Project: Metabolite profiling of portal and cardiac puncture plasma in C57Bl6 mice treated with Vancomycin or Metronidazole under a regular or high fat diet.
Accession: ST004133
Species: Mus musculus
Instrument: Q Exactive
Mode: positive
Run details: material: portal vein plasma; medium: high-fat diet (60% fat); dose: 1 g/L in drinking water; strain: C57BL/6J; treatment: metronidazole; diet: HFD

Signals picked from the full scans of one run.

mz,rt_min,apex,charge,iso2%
500.902,7.40,6.9e5,-,-
703.358,7.40,5.5e5,-,-
669.366,7.40,4.9e5,-,-
704.861,7.40,4.1e5,-,-
277.096,7.40,2.6e5,-,-
135.002,7.41,8.3e5,-,-
70.540,7.41,4.0e5,-,-
228.954,7.41,3.2e6,1,-
668.865,7.41,1.5e6,1,-
703.860,7.41,1.4e6,-,-
160.967,7.41,7.6e5,-,-
771.345,7.41,7.5e5,-,-
202.179,7.41,6.0e5,1,-
636.875,7.41,5.4e5,-,-
101.003,7.41,4.0e5,-,-
296.941,7.41,4.0e5,-,-
78.094,7.41,3.4e5,-,-
635.373,7.41,2.8e5,-,-
304.057,7.41,2.3e5,-,-
364.928,7.42,9.6e5,-,-
600.878,7.42,3.8e5,-,-
499.902,7.42,2.1e6,-,-
270.975,7.42,4.0e5,-,-
157.083,7.42,2.4e5,-,-
132.002,7.43,1.7e6,-,-
91.979,7.43,1.4e6,-,-
105.042,7.43,7.1e5,-,-
92.980,7.43,5.4e5,-,-
199.989,7.44,3.4e5,-,-
261.129,7.44,2.8e5,-,-
630.441,7.45,4.7e5,-,-
104.106,7.46,1.3e6,-,-
299.104,7.47,3.5e5,1,-
173.077,7.48,7.5e5,-,-
217.103,7.48,5.8e5,1,-
145.108,7.48,2.5e6,1,-
103.086,7.49,7.5e5,-,-
119.089,7.49,5.2e5,-,-
104.106,7.49,2.6e6,-,-
102.127,7.49,2.2e6,-,-
